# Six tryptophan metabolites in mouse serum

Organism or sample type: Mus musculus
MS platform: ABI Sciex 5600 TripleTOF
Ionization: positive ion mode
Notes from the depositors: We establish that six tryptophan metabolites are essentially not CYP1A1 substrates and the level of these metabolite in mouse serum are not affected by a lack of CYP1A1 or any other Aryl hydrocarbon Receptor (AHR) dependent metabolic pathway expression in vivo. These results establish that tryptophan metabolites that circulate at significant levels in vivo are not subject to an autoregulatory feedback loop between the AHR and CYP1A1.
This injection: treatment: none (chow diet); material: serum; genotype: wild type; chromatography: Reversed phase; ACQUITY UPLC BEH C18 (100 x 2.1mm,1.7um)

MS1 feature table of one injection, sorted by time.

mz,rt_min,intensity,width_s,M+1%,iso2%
821.5091,7.25,2.3e2,16,-,-
618.7060,7.30,5.5e2,28,91,-
984.5709,7.30,5.2e2,18,-,-
488.3046,7.30,3.6e2,21,-,-
599.0373,7.30,3.2e2,13,-,-
635.7230,7.30,2.9e2,16,-,-
113.9623,7.30,2.6e2,31,-,-
573.3600,7.30,2.4e2,18,-,-
684.4217,7.30,2.4e2,23,-,-
998.5788,7.34,2.7e2,18,-,-
998.0729,7.38,4.5e2,26,-,-
865.0033,7.43,2.8e3,10,82,-
705.4101,7.43,2.3e3,13,67,-
816.4768,7.43,1.9e3,23,-,-
760.9401,7.43,1.8e3,16,149,-
649.8751,7.43,1.8e3,8,-,-
810.4727,7.43,1.5e3,23,-,-
985.0636,7.43,1.5e3,10,-,-
880.0082,7.43,1.1e3,10,110,-
599.3717,7.43,1.0e3,16,-,-
824.4749,7.43,9.6e2,21,75,-
936.0396,7.43,9.5e2,16,155,-
572.3570,7.43,9.4e2,31,-,-
729.7724,7.43,9.0e2,16,93,-
942.0382,7.43,8.8e2,18,-,-
693.0861,7.43,8.8e2,16,68,-
956.5389,7.43,7.8e2,13,-,-
279.1194,7.43,7.4e2,16,-,-
687.4135,7.43,7.2e2,13,-,-
787.9707,7.43,7.0e2,18,95,-
713.4089,7.43,6.4e2,13,-,-
706.4021,7.43,6.4e2,13,-,-
977.5149,7.43,6.0e2,10,-,-
744.4466,7.43,5.9e2,18,-,-
673.7464,7.43,4.7e2,13,-,-
881.5099,7.43,4.3e2,18,-,-
920.5355,7.47,2.2e3,13,123,-
976.5726,7.47,2.0e3,16,64,-
465.2034,7.47,1.8e3,16,-,-
949.5388,7.47,1.5e3,10,33,-
710.4331,7.47,1.4e3,28,-,-
683.4260,7.47,1.3e3,16,-,-
738.9587,7.47,1.1e3,21,61,-
804.4878,7.47,9.6e2,10,-,-
627.8906,7.47,9.6e2,16,-,-
941.5509,7.47,8.2e2,13,-,-
369.2473,7.47,6.9e2,18,-,-
562.3462,7.47,6.8e2,13,104,-
111.0798,7.51,9.6e2,18,-,-
167.1058,7.51,5.2e2,18,-,-
567.2685,7.56,2.7e3,21,-,-
373.0984,7.56,1.2e3,21,-,-
335.1391,7.56,1.2e3,13,-,-
253.1424,7.56,1.1e3,16,-,-
983.5704,7.56,1.0e3,13,-,-
636.3913,7.56,9.4e2,21,153,-
189.0876,7.56,7.0e2,13,-,-
991.0773,7.56,6.8e2,13,-,-
281.1337,7.56,4.5e2,18,-,-
724.4412,7.56,4.0e2,18,-,-
976.0762,7.60,1.2e3,16,-,-
784.4770,7.60,9.3e2,23,-,-
767.1299,7.60,7.8e2,16,-,-
832.4832,7.60,6.7e2,23,-,-
841.1797,7.64,1.3e3,13,-,-
289.0563,7.64,1.2e3,13,-,-
804.4893,7.64,1.1e3,10,-,-
747.4616,7.64,1.1e3,23,93,-
840.5054,7.64,8.5e2,21,-,-
641.7335,7.64,7.5e2,18,-,-
862.5235,7.64,6.2e2,26,-,-
213.1085,7.64,6.0e2,23,-,-
748.4604,7.64,5.8e2,18,-,-
288.0572,7.64,4.0e2,10,-,-
927.5455,7.69,2.3e3,23,88,-
989.5931,7.69,1.7e3,10,-,-
997.5760,7.69,1.5e3,23,-,-
714.7788,7.69,1.5e3,10,-,-
872.5118,7.69,1.4e3,18,-,-
742.4518,7.69,1.3e3,10,-,-
604.3763,7.69,9.7e2,16,-,-
391.2826,7.69,9.6e2,21,-,-
686.9210,7.69,7.9e2,13,-,-
641.0681,7.69,7.7e2,18,-,-
751.4591,7.69,7.5e2,16,89,-
769.4613,7.69,6.7e2,28,-,-
530.3328,7.69,6.3e2,21,-,-
983.5811,7.73,2.0e3,21,26,-
933.5681,7.73,1.5e3,18,-,-
816.9771,7.73,1.4e3,26,-,-
821.5054,7.73,1.3e3,18,-,-
738.4550,7.73,1.0e3,18,-,-
710.7766,7.73,6.8e2,21,-,-
430.2974,7.73,6.6e2,16,-,-
797.4846,7.77,7.2e2,18,110,-
858.8628,7.77,6.6e2,16,-,-
413.2710,7.77,6.1e2,16,-,-
553.3169,7.81,2.2e3,10,-,-
241.1403,7.81,1.8e3,10,-,-
825.5064,7.81,1.2e3,13,83,-
853.5178,7.81,9.2e2,21,-,-
678.4215,7.81,9.0e2,23,-,-
825.7553,7.81,8.4e2,16,-,-
770.4717,7.81,8.0e2,10,-,-
968.5778,7.81,7.4e2,18,-,-
908.5552,7.81,7.4e2,28,-,-
849.5178,7.81,7.2e2,21,-,-
782.9812,7.81,7.1e2,13,-,-
844.5136,7.81,5.5e2,13,-,-
916.5525,7.81,5.1e2,31,-,-
996.9254,7.81,4.2e2,28,-,-
849.2684,7.81,3.9e2,13,-,-
987.9809,7.86,1.2e3,26,-,-
881.0366,7.86,1.0e3,10,-,-
715.4459,7.86,9.8e2,16,-,-
789.4875,7.86,8.5e2,16,-,-
880.7885,7.86,7.0e2,13,99,-
973.5868,7.86,6.5e2,44,-,-
727.4472,7.86,6.0e2,13,-,-
715.7795,7.86,5.4e2,10,-,-
936.0666,7.86,5.1e2,23,-,-
895.5441,7.86,4.9e2,31,-,-
826.0053,7.86,4.5e2,13,-,-
936.5705,7.90,1.1e3,10,64,-
361.2192,7.90,1.0e3,13,-,-
866.5358,7.90,8.4e2,16,-,-
900.5514,7.90,8.3e2,21,-,-
909.5513,7.90,8.2e2,13,-,-
932.5705,7.90,8.0e2,23,-,-
955.5665,7.90,7.1e2,16,-,-
894.0508,7.90,6.2e2,16,125,-
978.5896,7.90,6.1e2,26,-,-
936.3177,7.90,5.9e2,16,172,-
958.5728,7.90,5.5e2,28,-,-
921.5654,7.90,5.4e2,31,124,-
905.3034,7.90,5.4e2,13,-,-
223.1318,7.90,5.1e2,13,-,-
932.3225,7.90,4.9e2,21,83,-
944.5610,7.90,4.9e2,23,-,-
997.6006,7.90,4.7e2,44,-,-
877.2885,7.90,4.7e2,26,-,-
940.0746,7.90,4.0e2,39,-,-
992.6029,7.94,1.2e3,18,61,-
838.5143,7.94,1.1e3,21,67,-
925.3204,7.94,1.0e3,21,-,-
922.5528,7.94,9.7e2,23,-,-
810.9988,7.94,9.3e2,16,-,-
964.5815,7.94,9.1e2,28,-,-
901.5518,7.94,8.4e2,8,-,-
786.4860,7.94,7.9e2,26,102,-
866.7860,7.94,7.7e2,13,-,-
838.7670,7.94,7.5e2,16,60,-
863.5325,7.94,7.4e2,28,-,-
924.5660,7.94,6.7e2,31,-,-
869.5327,7.94,6.4e2,16,-,-
857.5265,7.94,6.2e2,8,-,-
816.4954,7.94,6.0e2,10,-,-
730.9526,7.94,6.0e2,13,80,-
963.5883,7.94,6.0e2,36,77,-
841.5107,7.94,5.8e2,13,-,-
882.9395,7.94,5.6e2,21,-,-
991.8520,7.94,5.6e2,8,146,-
860.5198,7.94,5.5e2,18,-,-
457.2972,7.94,5.3e2,16,-,-
841.7663,7.94,5.3e2,10,122,-
928.5590,7.94,5.2e2,28,-,-
968.0853,7.94,5.2e2,16,-,-
758.9714,7.94,5.2e2,18,86,-
974.2675,7.94,5.1e2,28,163,-
849.0145,7.94,4.8e2,23,-,-
786.2306,7.94,4.7e2,13,74,-
884.5385,7.94,4.7e2,39,-,-
921.8148,7.94,4.6e2,21,165,-
878.5302,7.94,4.5e2,39,-,-
975.5807,7.94,4.4e2,23,-,-
988.1057,7.94,4.0e2,39,134,-
675.4183,7.94,3.9e2,13,-,-
865.5273,7.94,3.5e2,23,-,-
949.5795,7.99,1.0e3,18,47,-
786.7373,7.99,7.7e2,16,-,-
894.3004,7.99,7.2e2,16,85,-
869.7884,7.99,6.5e2,18,-,-
759.2223,7.99,5.6e2,16,-,-
905.5536,7.99,5.6e2,16,-,-
950.0852,7.99,5.5e2,16,89,-
927.3691,7.99,5.4e2,16,-,-
905.3542,7.99,5.3e2,13,-,-
927.1688,7.99,5.1e2,21,-,-
950.3337,7.99,5.0e2,16,-,-
703.4370,7.99,4.7e2,10,-,-
263.1245,7.99,4.6e2,18,-,-
863.8702,7.99,4.0e2,10,-,-
871.5336,7.99,3.7e2,28,-,-
871.1336,7.99,3.6e2,16,-,-
239.1245,7.99,3.2e2,16,-,-
897.0504,7.99,3.1e2,18,-,-
904.7559,7.99,2.9e2,10,-,-
597.3422,8.03,1.0e3,10,-,-
977.8525,8.03,7.1e2,16,-,-
960.5824,8.03,6.8e2,36,-,-
